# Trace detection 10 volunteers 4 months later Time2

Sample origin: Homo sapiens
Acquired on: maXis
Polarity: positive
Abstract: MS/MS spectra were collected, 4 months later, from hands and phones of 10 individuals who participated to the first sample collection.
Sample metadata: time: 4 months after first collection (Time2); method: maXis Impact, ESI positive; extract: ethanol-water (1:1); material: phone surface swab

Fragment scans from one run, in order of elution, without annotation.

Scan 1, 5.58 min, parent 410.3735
| m/z | rel. int. |
|---|---|
| 410.3758 | 999 |
| 348.3269 | 288 |
| 376.3223 | 246 |
| 368.1479 | 150 |
| 377.3204 | 145 |
| 334.3154 | 131 |
| 393.3436 | 124 |
| 287.1922 | 118 |
| 338.3413 | 107 |
| 385.1608 | 105 |
| 331.2998 | 97 |
| 358.1416 | 95 |
| 161.1278 | 93 |
| 235.0819 | 93 |
| 393.2801 | 93 |
| 375.3367 | 92 |
| 408.7287 | 89 |
| 277.0791 | 88 |
| 293.2715 | 86 |
| 338.3997 | 86 |
| 137.1322 | 82 |
| 344.1941 | 82 |

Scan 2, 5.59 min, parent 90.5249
| m/z | rel. int. |
|---|---|
| 88.0226 | 999 |
| 79.0168 | 941 |
| 90.5228 | 876 |
| 79.8367 | 123 |

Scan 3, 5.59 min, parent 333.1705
| m/z | rel. int. |
|---|---|
| 253.2145 | 999 |
| 254.2205 | 354 |
| 259.1936 | 141 |
| 331.2005 | 135 |
| 313.1784 | 127 |
| 143.1234 | 125 |
| 147.1102 | 117 |
| 97.1017 | 115 |
| 324.1325 | 113 |
| 315.1959 | 109 |
| 246.1735 | 105 |
| 194.0174 | 98 |
| 246.0767 | 98 |
| 207.0617 | 94 |
| 133.0775 | 90 |
| 243.2098 | 90 |
| 310.1902 | 90 |
| 149.1303 | 84 |
| 152.1199 | 80 |
| 296.1602 | 80 |
| 316.2306 | 76 |
| 120.9512 | 74 |

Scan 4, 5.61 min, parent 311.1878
| m/z | rel. int. |
|---|---|
| 293.2167 | 999 |
| 85.1004 | 722 |
| 113.1392 | 673 |
| 99.1155 | 624 |
| 275.2003 | 586 |
| 91.0559 | 494 |
| 142.9984 | 440 |
| 295.2222 | 429 |
| 291.1874 | 407 |
| 211.0786 | 348 |
| 294.1802 | 348 |
| 131.0853 | 342 |
| 112.0740 | 320 |
| 195.1388 | 320 |
| 115.0879 | 315 |
| 123.1166 | 304 |
| 197.1987 | 304 |
| 231.0923 | 299 |
| 263.0847 | 282 |
| 291.2282 | 282 |
| 109.1001 | 277 |
| 86.1025 | 271 |

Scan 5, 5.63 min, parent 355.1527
| m/z | rel. int. |
|---|---|
| 355.1530 | 999 |
| 313.1820 | 170 |
| 331.1940 | 151 |
| 314.1872 | 123 |
| 85.0990 | 102 |
| 142.9369 | 102 |
| 314.2797 | 74 |
| 332.1932 | 69 |
| 145.0918 | 61 |
| 171.0078 | 61 |
| 244.2348 | 61 |
| 172.0144 | 61 |
| 319.7116 | 59 |
| 212.8897 | 58 |
| 333.1916 | 57 |
| 107.0683 | 54 |
| 166.0838 | 53 |
| 213.0581 | 52 |
| 262.2374 | 52 |
| 275.2004 | 50 |
| 121.0977 | 48 |
| 315.1906 | 48 |

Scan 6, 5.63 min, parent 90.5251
| m/z | rel. int. |
|---|---|
| 79.0168 | 999 |
| 88.0221 | 604 |
| 88.5237 | 280 |
| 81.5206 | 247 |
| 88.1160 | 183 |
| 80.4103 | 170 |

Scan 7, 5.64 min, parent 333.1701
| m/z | rel. int. |
|---|---|
| 253.2128 | 999 |
| 254.2206 | 421 |
| 313.1807 | 300 |
| 195.1177 | 249 |
| 331.1977 | 243 |
| 305.2187 | 229 |
| 277.1451 | 192 |
| 233.1420 | 189 |
| 149.0597 | 180 |
| 133.0821 | 177 |
| 223.0940 | 172 |
| 256.1649 | 163 |
| 269.1918 | 160 |
| 177.1089 | 155 |
| 211.0758 | 152 |
| 288.9978 | 152 |
| 293.1742 | 152 |
| 314.2550 | 146 |
| 158.0679 | 143 |
| 291.1943 | 143 |
| 154.1985 | 137 |
| 314.1805 | 123 |

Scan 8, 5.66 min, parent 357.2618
| m/z | rel. int. |
|---|---|
| 357.2618 | 999 |
| 355.1553 | 115 |
| 142.9394 | 35 |
| 144.9337 | 27 |
| 339.2642 | 26 |
| 115.0358 | 26 |
| 314.1875 | 25 |
| 175.1399 | 25 |
| 83.0878 | 23 |
| 157.1286 | 23 |
| 340.2251 | 23 |
| 227.1912 | 23 |
| 97.1016 | 22 |
| 313.2435 | 22 |
| 130.0211 | 21 |
| 355.2831 | 21 |
| 211.1424 | 20 |
| 330.2124 | 20 |
| 239.1639 | 20 |
| 311.2635 | 20 |
| 116.9014 | 19 |
| 105.0699 | 19 |

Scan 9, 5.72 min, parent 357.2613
| m/z | rel. int. |
|---|---|
| 357.2624 | 999 |
| 142.9375 | 15 |
| 355.1501 | 14 |
| 109.0668 | 11 |
| 323.3442 | 11 |
| 354.0692 | 11 |
| 210.1167 | 11 |
| 164.1478 | 10 |
| 113.1384 | 10 |
| 186.1346 | 10 |
| 97.1034 | 10 |
| 287.0824 | 10 |
| 290.1591 | 10 |
| 111.9328 | 9 |
| 245.2309 | 9 |
| 222.1466 | 9 |
| 90.9633 | 9 |
| 255.2099 | 9 |
| 310.9296 | 9 |
| 329.2037 | 9 |
| 124.0125 | 9 |
| 328.2980 | 9 |

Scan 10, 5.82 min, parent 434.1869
| m/z | rel. int. |
|---|---|
| 432.2678 | 999 |
| 411.1783 | 370 |
| 243.1632 | 262 |
| 313.2054 | 208 |
| 133.0799 | 200 |
| 287.1887 | 195 |
| 225.1537 | 190 |
| 393.1629 | 182 |
| 269.1828 | 176 |
| 412.1770 | 169 |
| 241.1496 | 154 |
| 331.2162 | 145 |
| 394.1575 | 116 |
| 177.1104 | 109 |
| 395.1554 | 104 |
| 429.1719 | 99 |
| 284.1535 | 96 |
| 221.1515 | 93 |
| 357.2585 | 86 |
| 219.1612 | 83 |
| 85.1028 | 82 |
| 321.9221 | 82 |

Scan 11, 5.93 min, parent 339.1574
| m/z | rel. int. |
|---|---|
| 339.1612 | 999 |
| 142.9382 | 536 |
| 296.2956 | 419 |
| 210.1604 | 107 |
| 255.1595 | 101 |
| 123.0681 | 98 |
| 314.0225 | 96 |
| 179.8835 | 93 |
| 322.1184 | 89 |
| 160.9536 | 87 |
| 229.1151 | 80 |
| 262.2528 | 73 |
| 262.1787 | 72 |
| 335.1128 | 70 |
| 173.0157 | 66 |
| 271.9123 | 65 |
| 279.1800 | 65 |
| 167.0317 | 61 |
| 322.2398 | 59 |
| 323.2016 | 58 |
| 335.8965 | 58 |
| 192.8742 | 31 |

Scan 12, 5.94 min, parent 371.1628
| m/z | rel. int. |
|---|---|
| 371.1652 | 999 |
| 369.1635 | 178 |
| 353.2733 | 145 |
| 252.7333 | 129 |
| 144.9362 | 106 |
| 282.2771 | 103 |
| 347.2357 | 103 |
| 308.2915 | 101 |
| 360.7072 | 97 |
| 369.2935 | 97 |
| 252.1705 | 88 |
| 306.3290 | 88 |
| 347.2015 | 88 |
| 121.0694 | 86 |
| 142.9329 | 83 |
| 280.2984 | 83 |
| 346.2315 | 83 |
| 348.2229 | 83 |
| 259.0847 | 81 |
| 268.2612 | 80 |
| 310.1901 | 80 |
| 193.0843 | 78 |

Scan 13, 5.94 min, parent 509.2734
| m/z | rel. int. |
|---|---|
| 429.3189 | 999 |
| 430.3220 | 358 |
| 437.2129 | 171 |
| 507.3166 | 110 |
| 177.1086 | 89 |
| 276.1506 | 75 |
| 431.3226 | 67 |
| 133.0859 | 65 |
| 455.7391 | 65 |
| 89.0567 | 64 |
| 371.2249 | 64 |
| 451.2401 | 62 |
| 438.2226 | 58 |
| 254.1395 | 57 |
| 365.1938 | 55 |
| 387.2825 | 55 |
| 495.3453 | 55 |
| 251.1252 | 52 |
| 410.7066 | 49 |
| 134.0943 | 47 |
| 166.0926 | 46 |
| 146.0957 | 42 |

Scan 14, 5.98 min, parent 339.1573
| m/z | rel. int. |
|---|---|
| 339.1588 | 999 |
| 296.2938 | 259 |
| 142.9377 | 204 |
| 229.0851 | 62 |
| 337.2344 | 60 |
| 337.1014 | 54 |
| 321.2405 | 50 |
| 221.2225 | 48 |
| 155.1441 | 47 |
| 280.2286 | 44 |
| 239.2256 | 41 |
| 238.2139 | 41 |
| 212.1704 | 40 |
| 307.7695 | 40 |
| 328.1220 | 38 |
| 167.0858 | 35 |
| 303.2370 | 34 |
| 150.8291 | 33 |
| 277.1057 | 32 |
| 197.0844 | 31 |
| 296.2186 | 29 |
| 334.8398 | 25 |

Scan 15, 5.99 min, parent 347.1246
| m/z | rel. int. |
|---|---|
| 347.1265 | 999 |
| 267.2295 | 523 |
| 327.1947 | 398 |
| 195.1186 | 379 |
| 250.0985 | 289 |
| 235.0576 | 254 |
| 345.2066 | 250 |
| 288.1090 | 238 |
| 155.1765 | 234 |
| 270.2838 | 234 |
| 329.1999 | 230 |
| 340.1741 | 230 |
| 317.1621 | 226 |
| 199.0379 | 222 |
| 265.2524 | 219 |
| 327.2489 | 219 |
| 210.0768 | 215 |
| 235.2041 | 211 |
| 282.2779 | 191 |
| 345.1623 | 187 |
| 217.2034 | 180 |
| 124.8497 | 176 |

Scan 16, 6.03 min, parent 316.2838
| m/z | rel. int. |
|---|---|
| 316.2797 | 999 |
| 106.0872 | 858 |
| 287.1603 | 488 |
| 255.2349 | 465 |
| 298.2745 | 461 |
| 149.0590 | 360 |
| 270.2542 | 333 |
| 249.0796 | 287 |
| 121.0693 | 274 |
| 88.0712 | 265 |
| 296.1567 | 246 |
| 106.1047 | 237 |
| 314.2516 | 237 |
| 101.0275 | 233 |
| 300.1981 | 233 |
| 235.2009 | 214 |
| 254.2574 | 210 |
| 83.0262 | 201 |
| 95.0844 | 192 |
| 220.1108 | 187 |
| 282.2509 | 182 |
| 299.1198 | 182 |

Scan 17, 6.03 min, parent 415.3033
| m/z | rel. int. |
|---|---|
| 415.3043 | 999 |
| 369.1625 | 193 |
| 295.2612 | 130 |
| 150.1276 | 79 |
| 136.9205 | 76 |
| 175.1370 | 69 |
| 351.1513 | 65 |
| 372.1655 | 62 |
| 387.1683 | 57 |
| 102.0684 | 52 |
| 372.2545 | 49 |
| 296.2712 | 47 |
| 87.0451 | 46 |
| 227.1192 | 45 |
| 413.2572 | 45 |
| 371.1627 | 44 |
| 392.7455 | 44 |
| 237.2196 | 42 |
| 392.1722 | 42 |
| 398.3979 | 42 |
| 232.9052 | 41 |
| 95.0475 | 41 |

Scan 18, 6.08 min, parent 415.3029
| m/z | rel. int. |
|---|---|
| 415.3038 | 999 |
| 369.1597 | 151 |
| 295.2634 | 66 |
| 394.2167 | 63 |
| 333.1389 | 60 |
| 136.9215 | 59 |
| 413.1886 | 45 |
| 372.1692 | 44 |
| 197.0396 | 41 |
| 350.9653 | 41 |
| 137.1116 | 40 |
| 351.1483 | 40 |
| 141.1492 | 39 |
| 101.0695 | 37 |
| 116.0937 | 36 |
| 339.3402 | 36 |
| 357.2719 | 35 |
| 99.0766 | 34 |
| 229.1482 | 34 |
| 282.2765 | 34 |
| 351.1634 | 33 |
| 108.0881 | 32 |

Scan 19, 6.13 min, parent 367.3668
| m/z | rel. int. |
|---|---|
| 367.3670 | 999 |
| 322.3088 | 857 |
| 345.2086 | 298 |
| 327.1961 | 282 |
| 351.1475 | 227 |
| 328.2165 | 207 |
| 365.1333 | 183 |
| 349.3039 | 175 |
| 185.0316 | 138 |
| 323.3153 | 132 |
| 265.2551 | 122 |
| 310.1511 | 118 |
| 349.2667 | 118 |
| 227.0587 | 114 |
| 199.0418 | 112 |
| 117.0691 | 110 |
| 230.9621 | 110 |
| 159.0025 | 102 |
| 171.0062 | 102 |
| 229.0364 | 102 |
| 186.0341 | 100 |
| 223.0671 | 100 |

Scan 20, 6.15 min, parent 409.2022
| m/z | rel. int. |
|---|---|
| 409.2051 | 999 |
| 371.1631 | 168 |
| 285.1623 | 135 |
| 376.3197 | 114 |
| 358.7857 | 111 |
| 133.0933 | 106 |
| 339.1617 | 106 |
| 149.0209 | 97 |
| 377.7154 | 97 |
| 344.0536 | 94 |
| 400.7450 | 94 |
| 385.7174 | 92 |
| 181.0839 | 91 |
| 226.2203 | 91 |
| 323.2229 | 91 |
| 393.2094 | 91 |
| 358.7292 | 89 |
| 364.0827 | 89 |
| 271.2398 | 88 |
| 345.2322 | 86 |
| 355.2435 | 86 |
| 341.1872 | 83 |

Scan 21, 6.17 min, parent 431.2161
| m/z | rel. int. |
|---|---|
| 431.2145 | 999 |
| 429.2488 | 249 |
| 429.3208 | 129 |
| 233.1059 | 110 |
| 396.2402 | 104 |
| 239.0841 | 102 |
| 380.2473 | 98 |
| 259.0848 | 96 |
| 367.1456 | 96 |
| 389.2906 | 96 |
| 396.7395 | 94 |
| 146.0285 | 93 |
| 160.0988 | 91 |
| 232.1224 | 90 |
| 251.1824 | 90 |
| 105.0823 | 88 |
| 262.1757 | 88 |
| 287.2011 | 88 |
| 222.1827 | 84 |
| 365.3030 | 84 |
| 227.2004 | 82 |
| 324.1399 | 82 |

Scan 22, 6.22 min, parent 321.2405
| m/z | rel. int. |
|---|---|
| 321.2400 | 999 |
| 151.1175 | 158 |
| 115.0816 | 151 |
| 95.0513 | 144 |
| 213.0059 | 139 |
| 133.0981 | 135 |
| 289.1501 | 132 |
| 281.2461 | 128 |
| 291.0890 | 128 |
| 319.2152 | 128 |
| 179.1421 | 125 |
| 303.2331 | 125 |
| 97.0996 | 120 |
| 111.1196 | 120 |
| 147.0836 | 120 |
| 264.2676 | 120 |
| 265.0284 | 120 |
| 177.0625 | 116 |
| 245.2280 | 113 |
| 159.0051 | 106 |
| 319.2528 | 104 |
| 102.0884 | 97 |

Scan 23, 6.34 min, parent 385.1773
| m/z | rel. int. |
|---|---|
| 385.1777 | 999 |
| 310.3130 | 79 |
| 338.3435 | 72 |
| 361.2324 | 59 |
| 360.2213 | 59 |
| 319.1998 | 55 |
| 372.1933 | 53 |
| 223.1418 | 51 |
| 333.1847 | 50 |
| 239.0563 | 48 |
| 117.0521 | 47 |
| 91.0850 | 44 |
| 383.1883 | 44 |
| 383.2786 | 44 |
| 288.9710 | 43 |
| 311.3039 | 43 |
| 91.0542 | 43 |
| 107.0808 | 43 |
| 131.0832 | 42 |
| 160.0120 | 42 |
| 311.2040 | 41 |
| 345.2248 | 40 |

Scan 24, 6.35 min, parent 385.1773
| m/z | rel. int. |
|---|---|
| 385.1785 | 999 |
| 342.2160 | 93 |
| 360.2367 | 85 |
| 310.3128 | 72 |
| 383.1873 | 72 |
| 80.0557 | 65 |
| 321.3170 | 63 |
| 89.0565 | 58 |
| 233.0938 | 58 |
| 246.1300 | 58 |
| 210.1923 | 57 |
| 277.0860 | 57 |
| 338.3485 | 57 |
| 303.2337 | 54 |
| 362.1643 | 54 |
| 209.0916 | 52 |
| 383.2633 | 52 |
| 165.0726 | 50 |
| 91.0528 | 49 |
| 191.1068 | 49 |
| 340.2954 | 49 |
| 119.0893 | 48 |

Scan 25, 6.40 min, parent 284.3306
| m/z | rel. int. |
|---|---|
| 284.3326 | 999 |
| 260.0210 | 38 |
| 135.1149 | 33 |
| 109.1002 | 29 |
| 220.2201 | 29 |
| 245.0444 | 29 |
| 224.1001 | 28 |
| 243.1446 | 27 |
| 272.1683 | 27 |
| 169.1605 | 26 |
| 141.0618 | 25 |
| 240.2332 | 25 |
| 268.2361 | 24 |
| 109.0649 | 23 |
| 168.0415 | 23 |
| 207.0617 | 21 |
| 204.8938 | 20 |
| 249.1520 | 20 |
| 267.1096 | 20 |
| 282.7561 | 20 |
| 191.1452 | 18 |
| 125.1278 | 14 |

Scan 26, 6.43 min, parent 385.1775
| m/z | rel. int. |
|---|---|
| 383.1836 | 999 |
| 385.1815 | 762 |
| 142.9374 | 227 |
| 343.2292 | 155 |
| 283.2640 | 133 |
| 111.1176 | 107 |
| 109.0961 | 106 |
| 102.0665 | 103 |
| 333.7155 | 99 |
| 165.1391 | 98 |
| 322.3116 | 92 |
| 321.3155 | 90 |
| 383.2945 | 90 |
| 123.1168 | 87 |
| 360.2415 | 87 |
| 285.1777 | 85 |
| 325.2014 | 85 |
| 233.0920 | 84 |
| 348.8363 | 84 |
| 209.0484 | 74 |
| 339.3525 | 74 |
| 367.2190 | 74 |

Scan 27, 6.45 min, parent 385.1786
| m/z | rel. int. |
|---|---|
| 383.1843 | 999 |
| 385.1818 | 903 |
| 324.3245 | 425 |
| 325.3267 | 203 |
| 142.9418 | 179 |
| 338.3452 | 123 |
| 374.7321 | 95 |
| 383.3648 | 75 |
| 97.1057 | 70 |
| 341.2581 | 70 |
| 354.7004 | 70 |
| 156.0455 | 68 |
| 91.0528 | 67 |
| 283.2620 | 65 |
| 294.2185 | 64 |
| 383.2396 | 64 |
| 333.3145 | 63 |
| 253.1515 | 61 |
| 164.1560 | 60 |
| 339.3505 | 57 |
| 100.0757 | 55 |
| 303.2199 | 55 |

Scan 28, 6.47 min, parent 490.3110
| m/z | rel. int. |
|---|---|
| 490.3106 | 999 |
| 488.3412 | 54 |
| 177.1122 | 51 |
| 488.3566 | 40 |
| 217.0657 | 32 |
| 479.2956 | 32 |
| 155.1022 | 31 |
| 464.2507 | 31 |
| 487.3821 | 31 |
| 406.2023 | 30 |
| 133.0855 | 30 |
| 449.2128 | 29 |
| 204.0744 | 29 |
| 376.2206 | 29 |
| 238.1312 | 28 |
| 316.7337 | 28 |
| 350.7011 | 28 |
| 102.0685 | 28 |
| 210.1231 | 28 |
| 181.7919 | 27 |
| 455.2724 | 27 |
| 111.1198 | 26 |

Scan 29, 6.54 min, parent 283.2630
| m/z | rel. int. |
|---|---|
| 266.2547 | 999 |
| 247.2415 | 748 |
| 265.2513 | 540 |
| 97.1009 | 405 |
| 125.0920 | 405 |
| 95.0878 | 309 |
| 85.0986 | 301 |
| 224.2131 | 297 |
| 149.1329 | 274 |
| 81.0684 | 270 |
| 111.0803 | 266 |
| 121.1013 | 266 |
| 135.0084 | 266 |
| 223.2070 | 266 |
| 109.1011 | 259 |
| 181.1574 | 255 |
| 153.1325 | 251 |
| 157.1159 | 247 |
| 167.1448 | 247 |
| 177.1181 | 247 |
| 199.1686 | 247 |
| 93.0680 | 243 |

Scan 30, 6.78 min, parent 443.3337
| m/z | rel. int. |
|---|---|
| 443.3346 | 999 |
| 409.7715 | 50 |
| 311.2862 | 39 |
| 310.2989 | 31 |
| 310.3210 | 29 |
| 188.1059 | 29 |
| 101.0676 | 27 |
| 222.2004 | 27 |
| 353.2472 | 27 |
| 190.9609 | 25 |
| 441.2830 | 24 |
| 423.7718 | 23 |
| 181.1564 | 22 |
| 347.3063 | 21 |
| 352.6976 | 21 |
| 387.7097 | 21 |
| 129.0563 | 21 |
| 243.1415 | 21 |
| 371.3491 | 20 |
| 381.2747 | 19 |
| 425.3054 | 19 |
| 242.1774 | 18 |
